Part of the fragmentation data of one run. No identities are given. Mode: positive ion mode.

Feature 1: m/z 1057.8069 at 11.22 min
n	mass/charge	int
1	146.982	174
2	577.522	58
3	599.497	107
4	600.509	73
5	723.413	63
6	723.505	227
7	724.445	47
8	724.505	115
9	782.568	999
10	783.572	540
11	784.568	176
12	785.571	62
13	850.553	97
14	1057.815	165

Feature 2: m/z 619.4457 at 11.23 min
n	mass/charge	int
1	226.950	999
2	348.987	593
3	539.993	914
4	616.548	770

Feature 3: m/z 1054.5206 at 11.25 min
n	mass/charge	int
1	146.981	141
2	226.953	44
3	599.509	86
4	723.427	69
5	723.489	184
6	724.496	98
7	778.532	68
8	780.553	43
9	782.566	999
10	783.572	439
11	784.571	122
12	850.557	72

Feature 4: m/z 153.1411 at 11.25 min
n	mass/charge	int
1	96.081	57
2	98.079	53
3	99.090	100
4	111.092	58
5	125.105	67
6	153.139	999

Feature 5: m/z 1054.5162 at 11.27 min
n	mass/charge	int
1	723.499	45
2	782.568	999
3	783.572	451
4	784.570	119
5	850.507	82
6	850.556	200
7	851.568	100

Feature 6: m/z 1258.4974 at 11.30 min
n	mass/charge	int
1	782.406	106
2	782.573	999
3	783.576	638
4	784.570	126
5	809.627	75
6	850.563	488
7	851.492	120
8	851.570	249
9	852.552	126
10	919.440	74
11	986.504	75
12	986.561	95
13	987.550	75
14	1122.470	71

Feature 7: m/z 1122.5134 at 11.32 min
n	mass/charge	int
1	723.490	95
2	724.493	50
3	778.513	48
4	780.550	62
5	782.379	51
6	782.570	999
7	783.569	536
8	784.579	184
9	850.555	449
10	851.469	55
11	851.558	261
12	852.520	68
13	918.560	90

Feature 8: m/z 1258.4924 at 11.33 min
n	mass/charge	int
1	146.983	59
2	599.503	65
3	723.499	114
4	724.507	69
5	782.441	81
6	782.568	999
7	783.432	52
8	783.586	372
9	784.552	85
10	784.603	135
11	850.497	58
12	850.570	279
13	851.566	98
14	919.529	54

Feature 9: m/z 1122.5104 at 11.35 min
n	mass/charge	int
1	723.489	64
2	782.419	63
3	782.560	999
4	783.467	108
5	783.566	532
6	784.495	53
7	784.573	140
8	785.586	47
9	846.521	47
10	850.557	536
11	851.566	171
12	852.564	64
13	918.557	75
14	986.533	50

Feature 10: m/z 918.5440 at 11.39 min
n	mass/charge	int
1	146.982	644
2	577.514	157
3	578.514	80
4	599.418	41
5	599.503	327
6	600.504	121
7	723.493	450
8	724.495	174
9	725.502	48
10	782.565	999
11	783.573	408
12	784.570	147

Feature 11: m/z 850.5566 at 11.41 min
n	mass/charge	int
1	146.982	774
2	164.993	56
3	467.244	42
4	577.518	237
5	578.528	74
6	599.497	474
7	600.505	164
8	601.504	52
9	723.496	533
10	724.496	203
11	782.565	999
12	783.573	442
13	784.581	134

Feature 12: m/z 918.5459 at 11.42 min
n	mass/charge	int
1	146.981	433
2	577.519	107
3	578.530	66
4	599.499	246
5	600.507	117
6	723.497	414
7	724.485	160
8	782.568	999
9	783.575	470
10	784.582	93

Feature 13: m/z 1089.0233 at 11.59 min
n	mass/charge	int
1	146.974	93
2	226.946	123
3	430.907	85
4	778.473	82
5	782.445	112
6	782.564	999
7	783.446	66
8	783.499	79
9	783.576	483
10	784.518	155
11	784.600	129
12	808.609	72
13	850.533	329
14	851.557	137

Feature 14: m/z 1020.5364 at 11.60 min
n	mass/charge	int
1	362.916	83
2	430.918	85
3	724.461	58
4	778.537	69
5	782.574	999
6	783.485	89
7	783.584	417
8	784.535	80
9	784.583	77
10	850.511	106
11	850.564	220
12	851.530	94
13	851.569	156
14	986.541	58

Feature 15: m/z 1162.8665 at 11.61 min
n	mass/charge	int
1	226.932	54
2	226.959	73
3	294.948	58
4	566.896	67
5	723.487	122
6	724.460	68
7	724.512	59
8	778.518	66
9	782.572	999
10	783.573	553
11	784.457	52
12	784.576	172
13	808.599	69
14	850.531	108

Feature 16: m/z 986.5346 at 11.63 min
n	mass/charge	int
1	146.981	275
2	226.949	66
3	577.513	86
4	599.503	168
5	600.510	73
6	723.493	332
7	724.503	103
8	782.411	57
9	782.568	999
10	783.571	440
11	784.501	42
12	784.578	147
13	850.552	89
14	851.556	52

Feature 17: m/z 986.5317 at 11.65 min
n	mass/charge	int
1	226.952	42
2	723.501	88
3	724.490	43
4	782.568	999
5	783.568	471
6	784.569	119
7	850.557	264
8	851.566	82
9	852.564	46

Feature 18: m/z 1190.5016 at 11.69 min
n	mass/charge	int
1	778.518	79
2	780.536	52
3	782.428	66
4	782.567	999
5	783.504	191
6	783.572	573
7	784.574	96
8	850.562	390
9	851.480	68
10	851.531	161
11	851.565	221
12	918.550	188
13	919.514	57
14	920.565	62

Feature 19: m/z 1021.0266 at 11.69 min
n	mass/charge	int
1	146.983	135
2	226.948	81
3	270.972	70
4	430.916	70
5	723.496	130
6	782.386	104
7	782.566	999
8	783.548	352
9	784.513	83
10	784.565	184
11	850.566	208
12	851.577	175
13	919.553	78
14	1017.758	76

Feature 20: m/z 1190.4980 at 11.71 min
n	mass/charge	int
1	430.914	73
2	723.484	66
3	778.522	98
4	782.568	999
5	783.452	76
6	783.567	545
7	784.560	111
8	785.543	64
9	850.394	64
10	850.476	98
11	850.551	314
12	851.552	215
13	918.544	104
14	1054.531	66

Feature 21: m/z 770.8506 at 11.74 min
n	mass/charge	int
1	146.980	105
2	158.966	117
3	184.074	999
4	185.062	89
5	226.951	872
6	227.949	56
7	294.938	65
8	362.923	150
9	430.898	97
10	577.494	45
11	760.586	58

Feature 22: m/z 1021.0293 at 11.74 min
n	mass/charge	int
1	226.944	186
2	270.983	101
3	474.944	71
4	599.520	71
5	780.576	97
6	781.555	71
7	782.560	999
8	783.576	699
9	784.568	180
10	784.623	78
11	808.594	72
12	850.557	185
13	1017.765	123
14	1018.644	71

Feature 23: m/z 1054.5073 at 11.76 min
n	mass/charge	int
1	146.980	129
2	226.950	51
3	577.510	56
4	599.499	128
5	723.489	211
6	724.498	133
7	782.561	999
8	783.407	46
9	783.559	465
10	784.569	110
11	850.558	68
12	851.554	44

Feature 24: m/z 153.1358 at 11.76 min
n	mass/charge	int
1	96.080	105
2	125.105	110
3	137.098	37
4	153.139	999

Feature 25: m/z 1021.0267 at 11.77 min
n	mass/charge	int
1	226.939	118
2	362.922	94
3	723.491	149
4	780.536	111
5	782.553	999
6	783.575	540
7	784.549	227
8	850.546	178
9	851.498	102
10	851.565	113
11	1016.735	104
12	1017.753	154
13	1018.726	88
14	1018.784	78

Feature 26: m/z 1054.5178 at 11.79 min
n	mass/charge	int
1	146.982	228
2	577.520	60
3	599.503	123
4	600.500	53
5	723.497	209
6	724.497	163
7	778.544	67
8	780.536	72
9	782.415	63
10	782.569	999
11	783.569	597
12	784.512	51
13	784.577	187
14	850.563	60

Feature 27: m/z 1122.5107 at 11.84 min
n	mass/charge	int
1	146.979	145
2	599.498	77
3	723.500	160
4	724.457	58
5	724.496	65
6	778.524	66
7	780.552	49
8	782.398	62
9	782.570	999
10	783.570	586
11	784.568	175
12	785.582	55
13	850.562	151
14	851.558	61

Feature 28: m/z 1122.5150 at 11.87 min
n	mass/charge	int
1	146.979	71
2	599.497	49
3	723.497	167
4	724.486	64
5	725.494	40
6	782.435	77
7	782.571	999
8	783.573	431
9	784.574	108
10	850.437	43
11	850.555	138
12	851.545	51
13	851.571	71

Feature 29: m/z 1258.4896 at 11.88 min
n	mass/charge	int
1	226.947	80
2	723.497	67
3	724.505	77
4	779.565	81
5	781.595	68
6	782.570	999
7	783.480	136
8	783.567	711
9	784.573	121
10	848.553	71
11	850.560	312
12	851.564	218
13	852.625	62
14	918.549	69

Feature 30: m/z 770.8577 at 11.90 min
n	mass/charge	int
1	146.984	105
2	158.966	60
3	184.072	562
4	185.076	43
5	226.951	999
6	294.936	80
7	362.925	62
8	430.910	42

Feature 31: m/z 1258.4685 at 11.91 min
n	mass/charge	int
1	146.975	70
2	723.495	131
3	724.507	75
4	778.555	100
5	782.562	999
6	783.496	173
7	783.575	695
8	784.564	139
9	808.590	85
10	850.450	69
11	850.549	497
12	851.549	139
13	918.540	69
14	986.541	75

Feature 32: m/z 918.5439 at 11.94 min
n	mass/charge	int
1	146.981	540
2	226.954	41
3	577.519	85
4	599.500	282
5	600.500	92
6	723.494	395
7	724.502	172
8	725.509	50
9	780.544	49
10	782.378	46
11	782.406	58
12	782.568	999
13	783.575	424
14	784.567	116

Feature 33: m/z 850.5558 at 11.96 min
n	mass/charge	int
1	146.982	783
2	164.995	57
3	577.512	230
4	578.522	72
5	599.499	474
6	600.508	153
7	601.511	52
8	723.396	64
9	723.494	494
10	724.495	221
11	725.509	81
12	782.567	999
13	783.573	509
14	784.577	161

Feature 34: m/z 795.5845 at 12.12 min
n	mass/charge	int
1	146.983	999
2	184.075	949
3	599.500	350
4	611.501	197
5	625.520	316
6	626.521	158
7	723.485	267
8	749.499	287
9	750.510	162
10	782.482	163
11	782.568	956
12	783.503	140
13	783.580	450
14	795.594	140

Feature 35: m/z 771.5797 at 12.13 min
n	mass/charge	int
1	146.983	120
2	184.073	999
3	185.072	64
4	226.949	101
5	599.508	65
6	723.493	60
7	760.595	99

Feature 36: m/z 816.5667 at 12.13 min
n	mass/charge	int
1	146.982	312
2	184.071	999
3	599.494	220
4	600.500	171
5	723.397	128
6	723.492	431
7	724.458	109
8	724.511	118
9	782.386	81
10	782.574	999
11	783.573	590
12	784.585	300
13	785.592	81
14	808.584	84

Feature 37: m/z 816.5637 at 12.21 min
n	mass/charge	int
1	146.982	230
2	184.072	464
3	200.955	44
4	226.950	44
5	577.513	89
6	599.505	168
7	600.495	81
8	723.493	290
9	724.493	117
10	778.541	55
11	782.565	999
12	783.568	415
13	784.571	151
14	785.582	55

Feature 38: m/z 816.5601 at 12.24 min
n	mass/charge	int
1	146.980	287
2	184.072	583
3	200.954	156
4	226.950	341
5	336.926	165
6	404.908	98
7	472.896	93
8	577.514	123
9	599.499	208
10	723.494	330
11	724.495	137
12	782.570	999
13	783.574	511
14	784.580	120

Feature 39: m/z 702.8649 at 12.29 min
n	mass/charge	int
1	158.964	283
2	184.071	117
3	226.952	999
4	227.954	45
5	362.927	120

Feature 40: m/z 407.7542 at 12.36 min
n	mass/charge	int
1	125.000	246
2	163.014	398
3	181.024	245
4	184.070	299
5	189.005	261
6	203.022	170
7	327.161	184
8	335.162	351
9	336.178	179
10	337.183	438
11	347.182	197
12	353.182	312
13	355.186	999
14	356.191	178

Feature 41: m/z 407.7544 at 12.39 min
n	mass/charge	int
1	125.003	202
2	163.017	481
3	181.031	123
4	184.073	176
5	189.003	126
6	255.072	124
7	327.154	130
8	333.154	122
9	335.167	462
10	336.173	132
11	337.180	378
12	353.179	261
13	355.192	999
14	356.195	238

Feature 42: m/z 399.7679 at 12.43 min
n	mass/charge	int
1	125.000	109
2	133.969	85
3	151.981	79
4	163.015	322
5	181.023	72
6	184.075	113
7	313.198	131
8	321.210	132
9	331.214	262
10	337.203	170
11	339.220	999
12	340.221	166
13	357.231	602
14	358.236	154

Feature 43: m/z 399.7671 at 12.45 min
n	mass/charge	int
1	125.000	84
2	133.970	129
3	163.015	223
4	184.061	52
5	313.204	119
6	321.212	118
7	331.217	218
8	332.224	57
9	337.193	96
10	339.173	165
11	339.219	999
12	340.223	173
13	357.229	296
14	358.217	70

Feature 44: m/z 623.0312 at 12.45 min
n	mass/charge	int
1	331.951	137
2	351.942	99
3	351.966	97
4	393.969	259
5	413.978	149
6	415.970	117
7	455.990	196
8	475.987	150
9	477.986	409
10	478.992	86
11	540.008	999
12	541.006	106
13	558.019	359
14	623.034	869

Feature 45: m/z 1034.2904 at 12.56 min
n	mass/charge	int
1	184.074	52
2	226.953	48
3	301.141	62
4	413.226	285
5	413.264	999
6	414.265	145
7	622.029	201
8	850.714	53
9	948.882	49
10	1020.111	52

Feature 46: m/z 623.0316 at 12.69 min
n	mass/charge	int
1	289.942	77
2	331.953	158
3	351.961	117
4	393.970	243
5	413.975	179
6	415.972	168
7	455.986	254
8	457.986	66
9	476.000	255
10	477.989	376
11	540.006	999
12	541.008	118
13	558.019	334
14	623.032	951

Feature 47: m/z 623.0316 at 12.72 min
n	mass/charge	int
1	289.945	60
2	290.926	62
3	331.950	117
4	351.959	76
5	393.968	222
6	413.979	143
7	415.974	140
8	455.986	233
9	475.994	212
10	477.990	350
11	540.006	999
12	541.010	134
13	558.017	358
14	623.031	910

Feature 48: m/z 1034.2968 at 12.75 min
n	mass/charge	int
1	115.028	43
2	301.142	98
3	413.211	179
4	413.268	999
5	414.265	186
6	637.258	49
7	644.013	64
8	769.900	44

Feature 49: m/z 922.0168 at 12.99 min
n	mass/charge	int
1	115.042	40
2	220.912	38
3	236.913	41
4	484.028	40
5	867.832	39
6	922.008	999

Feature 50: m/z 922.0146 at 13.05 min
n	mass/charge	int
1	234.911	40
2	298.965	40
3	453.934	39
4	644.023	39
5	922.014	999

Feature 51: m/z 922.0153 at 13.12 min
n	mass/charge	int
1	290.016	38
2	301.141	43
3	465.383	41
4	538.852	35
5	657.933	35
6	677.942	53
7	922.009	999

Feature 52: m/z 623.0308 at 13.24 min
n	mass/charge	int
1	289.942	65
2	331.953	128
3	351.959	94
4	393.971	241
5	413.977	181
6	415.975	116
7	455.987	217
8	457.980	63
9	475.994	210
10	477.990	408
11	540.006	999
12	541.007	142
13	558.019	319
14	623.032	846

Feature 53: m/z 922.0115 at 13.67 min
n	mass/charge	int
1	303.158	28
2	579.892	23
3	582.358	26
4	789.955	26
5	922.016	999

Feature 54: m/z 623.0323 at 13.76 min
n	mass/charge	int
1	289.942	66
2	331.953	122
3	351.956	89
4	393.971	234
5	413.978	122
6	415.971	151
7	455.986	187
8	457.983	54
9	475.992	218
10	477.987	345
11	540.006	999
12	541.011	120
13	558.020	323
14	623.032	951

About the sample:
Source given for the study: animalia
Instrument: maXis
Preparation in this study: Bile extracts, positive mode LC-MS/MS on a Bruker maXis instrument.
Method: positive mode LC-MS/MS, maXis
Material: bile
Data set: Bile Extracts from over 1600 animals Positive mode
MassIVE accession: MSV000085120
